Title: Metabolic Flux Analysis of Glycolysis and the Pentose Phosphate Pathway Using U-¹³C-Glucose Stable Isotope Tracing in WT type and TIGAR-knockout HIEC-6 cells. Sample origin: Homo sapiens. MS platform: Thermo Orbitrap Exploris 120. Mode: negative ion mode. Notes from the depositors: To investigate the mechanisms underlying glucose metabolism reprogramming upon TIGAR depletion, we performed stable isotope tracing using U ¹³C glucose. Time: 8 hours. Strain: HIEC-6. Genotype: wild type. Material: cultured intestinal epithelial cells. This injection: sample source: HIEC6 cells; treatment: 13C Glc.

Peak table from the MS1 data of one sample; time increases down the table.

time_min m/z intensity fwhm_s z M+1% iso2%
3.03 198.0748 9.5e5 5 1 9 -
3.03 246.9397 7.9e5 5 1 8 20
3.03 255.1326 4.6e5 4 1 11 -
3.03 349.0915 2.4e5 4 - - -
3.03 251.0707 1.6e5 2 - - -
3.04 244.9426 1.4e6 5 - - -
3.04 326.0450 6.5e5 3 1 12 36
3.04 209.1547 4.3e5 6 1 15 -
3.04 139.9845 3.3e5 2 - - -
3.04 210.9630 1.9e5 4 - - -
3.04 268.9871 4.6e5 5 - - -
3.04 251.0209 4.4e5 5 - - -
3.04 292.0337 3.0e5 5 - - -
3.05 289.0704 2.7e5 4 1 15 38
3.05 114.9493 2.4e5 12 - - -
3.05 170.8332 5.6e5 2 - - -
3.05 298.1296 1.8e5 6 1 19 -
3.06 85.0043 3.2e5 29 - - -
3.07 128.0353 1.8e5 6 - - -
3.07 170.9969 1.6e5 2 - - -
3.08 160.9357 6.3e5 1 - - -
3.08 163.8403 2.6e5 5 - - -
3.09 152.0023 1.8e5 2 - - -
3.10 136.8917 6.2e5 31 - - -
3.11 168.9894 2.0e5 13 - - -
3.13 163.8403 3.8e5 5 - - -
3.13 92.9280 2.1e5 5 - - -
3.13 216.8538 1.8e5 15 - - -
3.13 94.9251 1.7e5 5 - - -
3.14 117.9287 7.4e5 25 - - -
3.14 211.9292 4.0e5 13 - - -
3.14 165.8373 3.7e5 13 - - -
3.14 114.9341 3.4e5 9 - - -
3.14 187.8848 2.6e5 4 - - -
3.14 154.9474 2.1e5 7 - - -
3.14 118.9269 2.0e5 2 - - -
3.14 189.8818 1.8e5 5 - - -
3.14 161.9136 1.7e5 1 - - -
3.14 481.9833 2.0e5 7 - - -
3.15 191.9838 5.5e5 2 1 7 -
3.15 114.0561 7.9e5 1 - - -
3.16 190.9860 2.3e5 23 - - -
3.16 199.0724 7.1e5 1 1 10 -
3.16 168.8362 3.4e5 2 - - -
3.17 172.8302 2.6e5 7 - - -
3.17 114.9493 2.7e5 6 - - -
3.17 238.9688 2.0e5 28 - - -
3.18 201.0255 6.7e5 15 1 14 18
3.18 159.9392 3.9e5 7 - - -
3.18 218.9583 2.1e5 32 - - -
3.18 191.9838 5.8e5 2 - - -
3.18 89.0244 5.6e5 5 - - -
3.18 170.8332 5.4e5 7 - - -
3.20 116.0628 3.0e5 2 - - -
3.20 191.9838 5.9e5 7 - - -
3.20 196.0591 3.0e5 4 1 13 11
3.20 249.0053 2.0e5 5 1 13 20
3.21 291.0159 5.7e5 5 - - -
3.21 322.0136 4.1e5 2 1 9 31
3.21 181.0288 3.5e5 2 - - -
3.21 246.9211 1.8e5 3 - - -
3.21 242.9269 1.3e6 4 1 7 74
3.21 92.0345 4.7e5 3 - - -
3.21 346.0580 4.0e5 2 1 13 19
3.21 266.9714 3.7e5 4 1 9 34
3.21 159.9392 3.4e5 1 - - -
3.21 190.9860 2.6e5 3 - - -
3.21 206.9502 2.6e5 4 - - -
3.21 119.0350 2.3e5 2 - - -
3.21 290.0181 2.1e5 4 1 14 -
3.22 152.0023 2.2e5 5 - - -
3.23 236.9768 3.4e5 34 - - -
3.24 217.0030 1.0e6 6 1 7 -
3.24 168.8363 3.9e5 2 - - -
3.24 114.9341 2.3e5 2 - - -
3.25 89.0244 4.1e5 1 - - -
3.25 236.9528 2.0e5 17 - - -
3.25 159.9392 3.2e5 7 - - -
3.25 85.0043 3.1e5 12 - - -
3.25 181.0288 5.8e5 3 1 7 5
3.25 114.9493 3.2e5 10 - - -
3.26 195.9058 5.1e5 23 - - -
3.26 89.0244 4.5e5 5 - - -
3.26 189.0405 2.7e5 2 - - -
3.26 229.1346 2.7e5 6 - - -
3.26 176.8953 1.7e5 11 - - -
3.26 187.0919 8.0e5 2 - - -
3.26 307.1122 4.0e5 6 - - -
3.26 124.0074 1.8e5 2 - - -
3.27 181.0698 1.3e6 1 - - -
3.27 206.0492 7.6e5 3 1 10 20
3.27 181.0288 6.0e5 1 1 7 5
3.27 152.0023 4.2e5 2 - - -
3.27 160.9355 5.2e5 6 - - -
3.27 379.0082 3.8e5 6 - - -
3.27 192.9114 1.8e5 20 - - -
3.27 116.0353 1.7e5 6 - - -
3.27 118.9269 1.7e5 12 - - -
3.28 163.0401 1.3e6 2 1 9 -
3.28 202.0485 8.6e5 2 - - -
3.28 357.0263 5.0e5 4 1 15 -
3.28 102.0196 3.6e5 2 - - -
3.28 192.0336 3.4e5 4 - - -
3.28 222.0554 2.3e5 2 - - -
3.28 308.9376 1.3e6 3 1 9 68
3.28 217.9915 1.1e6 3 1 9 3
3.28 262.0697 8.5e5 4 - - -
3.28 238.0252 7.5e5 3 1 10 36
3.28 296.0075 4.6e5 4 1 14 36
3.28 119.0503 4.3e5 3 1 10 -
3.28 421.0783 3.4e5 3 1 18 -
3.28 93.0346 3.2e5 3 - - -
3.28 313.9336 2.3e5 3 - - -
3.28 297.0053 1.8e5 4 - - -
3.29 265.0442 9.9e5 2 1 10 -
3.29 454.0347 9.8e5 2 1 18 30
3.29 405.1044 6.3e5 3 1 21 -
3.29 399.0964 5.2e5 2 1 23 -
3.29 100.9336 4.4e5 3 - - -
3.29 417.0602 4.3e5 3 1 12 39
3.29 249.9813 3.9e5 3 1 9 -
3.29 599.1319 3.1e5 2 1 30 -
3.29 315.9305 2.8e5 3 - - -
3.29 500.0609 2.1e5 3 - - -
3.29 115.9207 1.7e5 3 - - -
3.29 284.0517 4.0e5 5 - - -
3.29 378.0105 3.1e5 5 - - -
3.29 356.0285 2.8e5 4 - - -
3.29 265.0499 2.7e5 3 - - -
3.29 478.0792 2.7e5 3 - - -
3.29 218.0225 2.3e5 4 1 14 -
3.29 621.1137 2.2e5 2 - - -
3.30 146.0459 8.3e5 3 1 12 -
3.30 114.9341 2.9e5 7 - - -
3.30 209.1547 2.3e5 9 - - -
3.30 102.0197 5.8e5 2 1 9 -
3.30 231.0235 1.8e5 3 - - -
3.31 121.0295 2.7e5 5 1 8 -
3.31 313.0136 2.2e5 3 - - -
3.32 377.1567 1.6e6 2 1 6 3
3.32 376.1603 4.1e5 2 - - -
3.32 371.1366 3.5e5 2 1 16 -
3.33 217.0484 7.7e5 3 1 8 37
3.33 225.0656 7.0e5 3 - - -
3.33 382.1806 4.6e5 2 - - -
3.33 186.0885 2.5e5 3 - - -
3.33 280.9970 1.9e5 3 - - -
3.33 78.9189 1.7e5 5 - - -
3.33 287.0172 4.1e5 3 1 12 -
3.33 80.9168 2.0e5 5 - - -
3.34 317.9768 2.0e5 4 - - -
3.34 481.9833 1.8e5 4 - - -
3.35 191.9838 5.8e5 3 - - -
3.35 235.9789 1.8e5 19 - - -
3.36 160.9359 4.1e5 2 - - -
3.36 181.0289 2.4e5 2 - - -
3.36 399.9796 1.7e5 4 - - -
3.37 285.0015 5.6e5 2 1 10 -
3.37 211.9292 3.8e5 5 - - -
3.37 94.9250 3.5e5 1 - - -
3.37 74.0239 2.2e5 2 - - -
3.38 187.8847 2.4e5 1 - - -
3.38 174.8272 2.3e5 2 - - -
3.38 199.8049 9.7e5 1 - - -
3.38 153.8686 9.5e5 1 - - -
3.38 138.8901 7.4e5 1 - - -
3.38 174.8290 7.4e5 1 - - -
3.38 155.8656 6.4e5 1 - - -
3.38 268.8010 2.3e5 1 - - -
3.38 270.7980 2.3e5 1 - - -
3.38 266.8038 1.9e5 1 - - -
3.38 128.8714 1.8e5 2 - - -
3.38 210.8423 1.8e5 1 - - -
3.39 217.0298 1.6e6 1 - - -
3.39 170.8294 1.5e6 1 1 7 108
3.39 325.0267 9.3e5 1 - - -
3.39 258.1095 6.7e5 1 - - -
3.39 177.8600 6.3e5 1 - - -
3.39 178.8588 5.9e5 1 - - -
3.39 174.8609 4.8e5 1 - - -
3.39 283.0298 4.6e5 1 - - -
3.39 240.0514 4.6e5 1 - - -
3.39 222.0466 4.3e5 5 - - -
3.39 216.8538 4.0e5 1 - - -
3.39 144.8697 3.9e5 1 - - -
3.39 132.0303 3.4e5 1 - - -
3.39 271.0927 3.3e5 1 - - -
3.39 324.0301 3.1e5 1 - - -
3.39 162.8469 3.1e5 1 - - -
3.39 96.9221 3.1e5 2 - - -
3.39 176.8591 3.0e5 1 - - -
3.39 223.0568 2.9e5 1 - - -
3.39 179.8602 2.8e5 1 - - -
3.39 219.0455 2.8e5 1 - - -
3.39 182.8565 2.6e5 1 - - -
3.39 102.0197 2.5e5 1 - - -
3.39 319.0065 2.2e5 1 - - -
3.39 182.8616 2.1e5 1 - - -
3.39 179.8570 1.9e5 1 - - -
3.39 70.0298 1.8e5 1 - - -
